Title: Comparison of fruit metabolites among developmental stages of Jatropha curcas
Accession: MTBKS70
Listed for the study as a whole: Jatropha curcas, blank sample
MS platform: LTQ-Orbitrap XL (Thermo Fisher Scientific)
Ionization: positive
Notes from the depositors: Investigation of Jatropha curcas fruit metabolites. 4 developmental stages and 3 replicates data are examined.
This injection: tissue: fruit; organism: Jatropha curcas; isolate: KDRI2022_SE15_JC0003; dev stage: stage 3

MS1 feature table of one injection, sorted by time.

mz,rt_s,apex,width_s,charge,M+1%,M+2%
579.535,2639,4.7e4,380,-,-,-
279.232,2643,1.9e5,15,1,19,-
327.078,2649,6.3e4,11,1,27,-
454.293,2654,4.2e5,19,1,20,3
295.227,2658,5.2e4,13,1,16,-
541.950,2658,3.8e4,41,-,-,-
321.243,2660,1.5e5,13,1,23,-
244.191,2666,8.5e4,68,-,-,-
480.309,2666,7.2e4,17,1,24,-
787.605,2667,1.7e5,563,-,-,-
235.185,2679,8.3e4,52,-,-,-
733.478,2679,5.1e4,124,-,-,-
549.488,2686,5.7e4,382,-,-,-
721.502,2690,5.1e4,291,-,-,-
463.303,2694,1.1e5,15,1,31,-
235.176,2694,6.4e4,32,-,-,-
479.277,2694,4.5e4,13,1,19,-
423.311,2696,3.4e5,16,1,30,4
534.937,2697,7.8e4,21,-,-,-
235.175,2697,7.6e4,40,-,-,-
207.159,2699,4.7e4,727,-,-,-
277.216,2701,7.6e4,11,1,20,-
235.188,2703,4.0e4,29,-,-,-
520.354,2708,7.2e4,9,-,-,-
1070.584,2708,5.4e4,26,1,42,-
520.326,2708,4.0e4,19,1,36,-
542.322,2710,2.8e5,30,1,29,4
1128.614,2711,1.1e5,24,1,59,29
535.271,2713,5.6e4,7,-,-,-
1039.673,2715,2.9e5,19,1,54,18
558.296,2715,1.0e5,24,1,25,8
520.359,2715,4.3e4,23,1,28,-
1230.830,2718,4.7e4,30,-,-,-
358.368,2720,1.0e5,72,-,-,-
1070.083,2720,4.3e4,31,-,-,-
235.175,2722,7.2e4,37,-,-,-
277.216,2725,4.4e4,11,-,-,-
378.043,2727,4.9e4,55,-,-,-
415.449,2731,6.1e4,27,-,-,-
480.309,2732,4.6e4,20,1,26,-
295.227,2740,4.0e5,11,1,22,-
317.209,2740,6.0e4,13,1,18,-
834.408,2747,6.2e4,134,-,-,-
389.112,2753,7.0e4,11,1,22,-
316.285,2757,6.1e4,15,1,15,-
541.615,2758,1.4e5,734,-,-,-
788.608,2758,4.8e4,394,-,-,-
235.176,2760,8.2e4,32,-,-,-
353.269,2771,2.0e5,13,1,22,-
375.251,2771,1.0e5,11,1,19,-
335.258,2773,6.6e4,19,1,21,-
384.311,2773,4.7e4,13,1,25,-
261.170,2775,9.2e4,13,1,7,-
343.267,2775,5.5e4,43,1,18,-
747.518,2777,7.3e4,302,-,-,-
279.181,2777,4.7e4,13,-,-,-
728.523,2779,1.3e5,132,-,-,-
507.272,2779,6.7e4,30,1,33,-
738.529,2779,5.0e4,104,1,46,-
235.174,2781,7.2e4,28,-,-,-
253.086,2781,4.6e4,17,1,15,-
235.176,2794,8.0e4,15,-,-,-
729.527,2798,5.1e4,338,1,25,-
393.240,2799,1.9e5,54,-,-,-
437.266,2799,1.1e5,50,1,21,-
1080.887,2799,3.9e4,9,-,-,-
769.500,2799,3.9e4,107,-,-,-
394.244,2811,3.9e4,52,-,-,-
378.046,2816,3.8e4,15,-,-,-
541.949,2818,3.9e4,139,-,-,-
235.175,2822,8.0e4,24,-,-,-
279.159,2824,1.5e5,24,1,19,-
235.175,2829,8.7e4,34,-,-,-
384.347,2834,3.8e4,54,1,32,-
415.225,2838,4.0e5,30,1,22,-
1026.531,2838,1.2e5,28,2,120,-
1041.510,2838,7.5e4,30,1,59,23
1297.693,2838,4.3e4,19,1,74,31
450.262,2840,4.2e5,39,1,27,3
455.217,2840,2.2e5,47,1,25,-
261.222,2840,1.2e5,40,1,19,-
887.446,2840,9.4e4,28,1,42,12
471.191,2840,8.4e4,39,1,24,-
236.165,2842,4.9e4,18,-,-,-
297.243,2845,4.4e4,25,-,-,-
535.272,2847,4.6e4,11,-,-,-
235.185,2849,1.1e5,53,-,-,-
378.042,2849,4.7e4,27,-,-,-
520.340,2852,3.8e5,53,-,-,-
521.344,2861,1.2e5,47,1,17,-
733.479,2861,5.7e4,130,1,44,-
647.544,2863,9.2e4,13,1,46,-
959.829,2863,7.9e4,11,1,63,28
196.112,2865,5.5e4,17,2,33,-
204.098,2865,4.7e4,15,-,-,-
235.176,2869,1.1e5,53,-,-,-
383.279,2871,5.0e4,26,1,24,-
769.500,2876,3.8e4,132,-,-,-
575.504,2882,5.3e4,359,-,-,-
415.449,2884,4.7e4,152,-,-,-
